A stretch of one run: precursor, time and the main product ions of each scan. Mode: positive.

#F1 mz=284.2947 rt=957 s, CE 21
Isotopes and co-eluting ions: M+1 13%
+++ [above 25% of base peak] | 284.295
+ [below 5%] | 284.056

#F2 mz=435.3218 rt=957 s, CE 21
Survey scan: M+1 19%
+++ [above 25% of base peak] | 435.325 / 73.974 / 67.038 / 342.195

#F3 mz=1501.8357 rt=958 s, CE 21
+++ [above 25% of base peak] | 363.122 / 395.852 / 209.751 / 187.901

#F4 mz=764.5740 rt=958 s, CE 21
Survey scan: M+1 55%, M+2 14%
+++ [above 25% of base peak] | 102.128 / 764.574

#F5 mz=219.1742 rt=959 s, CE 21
+++ [above 25% of base peak] | 219.174
+ [below 5%] | 110.084 / 64.067 / 78.974

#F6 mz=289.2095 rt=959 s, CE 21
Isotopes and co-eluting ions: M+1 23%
+++ [above 25% of base peak] | 88.112
++ [5-25%] | 88.115 / 161.937 / 219.758 / 153.820 / 167.894 / 203.809

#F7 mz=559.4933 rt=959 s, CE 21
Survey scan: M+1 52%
+++ [above 25% of base peak] | 517.448 / 475.400 / 63.897 / 527.879 / 63.893 / 260.972 / 405.110 / 89.884 / 405.144

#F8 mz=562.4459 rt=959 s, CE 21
+++ [above 25% of base peak] | 88.112 / 114.850 / 413.992 / 224.257 / 300.086 / 155.205
++ [5-25%] | 302.867 / 234.875 / 210.065 / 518.890 / 288.291 / 198.937 / 87.018

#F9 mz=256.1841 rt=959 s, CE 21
+++ [above 25% of base peak] | 256.184
++ [5-25%] | 194.009
+ [below 5%] | 125.107 / 88.076 / 157.079

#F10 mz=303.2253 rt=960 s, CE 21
+++ [above 25% of base peak] | 102.128
++ [5-25%] | 88.112 / 112.106 / 225.965

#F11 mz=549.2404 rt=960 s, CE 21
+++ [above 25% of base peak] | 413.263 / 129.158 / 505.193 / 416.752 / 234.987 / 355.201 / 543.525 / 74.919 / 387.193 / 59.945

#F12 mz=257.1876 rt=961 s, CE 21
+++ [above 25% of base peak] | 257.188
+ [below 5%] | 195.012 / 88.076 / 126.111 / 56.055

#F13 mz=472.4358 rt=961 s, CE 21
+++ [above 25% of base peak] | 102.127 / 190.772 / 236.021 / 118.860 / 61.080 / 72.929

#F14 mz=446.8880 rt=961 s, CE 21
+++ [above 25% of base peak] | 174.938 / 149.024 / 208.435 / 70.742 / 168.990 / 75.833 / 104.220

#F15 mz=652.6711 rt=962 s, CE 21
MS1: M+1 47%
+++ [above 25% of base peak] | 88.112 / 652.670
++ [5-25%] | 225.207 / 506.787 / 107.967 / 243.070 / 584.308 / 607.337

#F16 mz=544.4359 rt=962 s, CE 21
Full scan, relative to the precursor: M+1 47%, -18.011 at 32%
+++ [above 25% of base peak] | 227.083 / 60.063 / 192.187

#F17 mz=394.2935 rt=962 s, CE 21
+++ [above 25% of base peak] | 209.117 / 150.026 / 394.296 / 71.086 / 286.991 / 279.315 / 198.090 / 149.024 / 210.891 / 331.800 / 101.870

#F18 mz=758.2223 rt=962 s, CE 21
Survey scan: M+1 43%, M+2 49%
+++ [above 25% of base peak] | 758.222 / 299.062
++ [5-25%] | 281.051 / 359.028 / 355.069 / 429.088 / 415.035 / 221.084 / 341.018 / 239.096 / 503.109 / 149.045
+ [below 5%] | 225.043 / 344.977 / 184.073 / 164.146 / 377.804 / 245.803 / 236.934 / 198.222 / 335.006

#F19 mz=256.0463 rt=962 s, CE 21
+++ [above 25% of base peak] | 256.046 / 194.009
++ [5-25%] | 88.075 / 125.107

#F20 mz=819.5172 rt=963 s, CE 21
+++ [above 25% of base peak] | 202.089 / 739.435 / 425.976 / 157.179 / 309.873 / 558.964 / 353.763 / 420.821

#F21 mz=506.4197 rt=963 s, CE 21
+++ [above 25% of base peak] | 116.107 / 105.940 / 199.896 / 200.018

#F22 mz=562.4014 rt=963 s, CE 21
+++ [above 25% of base peak] | 88.112 / 562.398
++ [5-25%] | 74.096 / 553.769 / 119.137

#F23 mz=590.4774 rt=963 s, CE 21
+++ [above 25% of base peak] | 102.128
++ [5-25%] | 80.072 / 327.381

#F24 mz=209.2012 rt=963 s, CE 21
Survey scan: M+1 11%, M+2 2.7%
+++ [above 25% of base peak] | 209.201
+ [below 5%] | 149.023 / 167.034

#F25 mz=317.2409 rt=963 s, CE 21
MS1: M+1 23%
+++ [above 25% of base peak] | 102.128 / 203.085
++ [5-25%] | 150.015 / 108.035

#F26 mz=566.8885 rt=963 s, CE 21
+++ [above 25% of base peak] | 283.282 / 158.964 / 310.309 / 282.280 / 430.914 / 310.330 / 328.340 / 311.314 / 281.296 / 299.306 / 300.310 / 327.338 / 309.327 / 147.843 / 306.007 / 169.189 / 244.071
++ [5-25%] | 415.803 / 102.889 / 350.420 / 546.681

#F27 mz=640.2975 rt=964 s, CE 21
+++ [above 25% of base peak] | 102.128
++ [5-25%] | 624.909 / 601.521 / 566.568 / 538.538 / 68.074

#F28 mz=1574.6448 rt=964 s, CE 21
+++ [above 25% of base peak] | 1238.725 / 1062.467 / 225.005 / 638.955

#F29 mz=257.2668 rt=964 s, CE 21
+++ [above 25% of base peak] | 257.267
+ [below 5%] | 195.013 / 196.005 / 202.066 / 113.928

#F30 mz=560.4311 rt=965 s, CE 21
+++ [above 25% of base peak] | 158.964 / 170.154 / 68.001 / 162.145 / 161.180

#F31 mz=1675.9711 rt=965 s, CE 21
+++ [above 25% of base peak] | 1530.632 / 380.875 / 570.050 / 649.729 / 389.938

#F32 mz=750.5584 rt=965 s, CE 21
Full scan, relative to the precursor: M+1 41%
+++ [above 25% of base peak] | 88.112 / 750.558

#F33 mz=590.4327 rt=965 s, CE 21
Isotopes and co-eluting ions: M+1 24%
+++ [above 25% of base peak] | 102.128 / 590.430
++ [5-25%] | 369.736 / 95.866

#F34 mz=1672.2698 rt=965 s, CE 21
+++ [above 25% of base peak] | 1342.605 / 434.565 / 154.641 / 525.782 / 349.478 / 553.770 / 756.399 / 818.758 / 741.747 / 203.259

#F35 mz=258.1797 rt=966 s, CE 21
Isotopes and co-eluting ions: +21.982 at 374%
+++ [above 25% of base peak] | 258.179
++ [5-25%] | 196.005
+ [below 5%] | 255.749 / 240.233 / 51.057 / 137.905

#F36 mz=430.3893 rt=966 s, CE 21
+++ [above 25% of base peak] | 158.964
++ [5-25%] | 60.081 / 64.977 / 430.389
+ [below 5%] | 127.862 / 175.902 / 119.852 / 270.125

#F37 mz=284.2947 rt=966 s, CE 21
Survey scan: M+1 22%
+++ [above 25% of base peak] | 284.295
+ [below 5%] | 284.056

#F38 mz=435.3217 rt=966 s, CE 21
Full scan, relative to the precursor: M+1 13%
+++ [above 25% of base peak] | 435.326
++ [5-25%] | 58.857 / 87.046 / 55.231 / 123.301 / 73.559 / 432.832

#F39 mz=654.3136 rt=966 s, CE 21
+++ [above 25% of base peak] | 88.112
++ [5-25%] | 435.106 / 105.007 / 135.167 / 68.966 / 349.154

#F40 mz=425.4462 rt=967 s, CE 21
+++ [above 25% of base peak] | 202.066 / 133.931 / 158.964 / 73.005 / 124.146 / 121.123 / 276.072 / 280.123 / 57.030 / 96.989 / 53.901 / 108.007

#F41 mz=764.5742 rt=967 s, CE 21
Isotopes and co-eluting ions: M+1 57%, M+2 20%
+++ [above 25% of base peak] | 102.128 / 764.574

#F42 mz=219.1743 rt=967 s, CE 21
+++ [above 25% of base peak] | 219.174
+ [below 5%] | 177.091 / 102.040 / 59.052

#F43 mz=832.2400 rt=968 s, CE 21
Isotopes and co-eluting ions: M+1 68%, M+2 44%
+++ [above 25% of base peak] | 832.240 / 355.070
++ [5-25%] | 299.062 / 221.085 / 429.089 / 359.028 / 415.037 / 239.096 / 341.020 / 170.154 / 281.052 / 696.714 / 473.215 / 145.972

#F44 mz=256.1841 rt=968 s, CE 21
+++ [above 25% of base peak] | 256.184
+ [below 5%] | 194.009 / 88.076

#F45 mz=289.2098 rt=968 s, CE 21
+++ [above 25% of base peak] | 88.112
++ [5-25%] | 226.915 / 115.030 / 97.943 / 223.119 / 84.055

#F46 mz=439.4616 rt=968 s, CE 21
+++ [above 25% of base peak] | 77.931 / 161.588 / 50.192 / 108.191 / 58.632 / 92.273 / 73.945 / 60.861 / 160.553 / 82.939 / 66.110 / 107.481 / 296.604

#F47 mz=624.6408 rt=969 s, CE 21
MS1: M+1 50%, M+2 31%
+++ [above 25% of base peak] | 88.112 / 513.253 / 566.570
++ [5-25%] | 352.899 / 127.898 / 251.811 / 176.015

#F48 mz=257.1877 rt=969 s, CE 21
+++ [above 25% of base peak] | 257.187
+ [below 5%] | 195.013 / 196.006 / 77.942 / 75.088

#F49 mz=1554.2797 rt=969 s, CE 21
+++ [above 25% of base peak] | 395.227 / 231.009 / 291.528 / 730.151 / 364.969 / 998.270 / 475.453 / 157.083 / 391.422 / 153.188 / 177.681

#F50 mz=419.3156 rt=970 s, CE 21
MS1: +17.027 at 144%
+++ [above 25% of base peak] | 71.086 / 85.101 / 330.770 / 209.116 / 135.107 / 160.158 / 246.977 / 149.023 / 419.317 / 166.817 / 181.948

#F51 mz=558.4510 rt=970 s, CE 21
+++ [above 25% of base peak] | 517.447 / 475.401 / 131.052 / 333.199 / 203.102

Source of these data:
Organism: Homo sapiens; human cytomegalovirus
Acquired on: Thermo Orbitrap Exploris 240
Study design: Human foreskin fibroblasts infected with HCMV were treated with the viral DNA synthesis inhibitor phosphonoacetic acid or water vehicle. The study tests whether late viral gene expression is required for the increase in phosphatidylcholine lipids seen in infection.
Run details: material: cultured primary fibroblast cells; dose: 100 ug/mL; strain: primary human foreskin fibroblasts (HFF); time: 72 hours post infection; method: positive mode, reversed phase C18; treatment: HCMV infection with phosphonoacetic acid
Study: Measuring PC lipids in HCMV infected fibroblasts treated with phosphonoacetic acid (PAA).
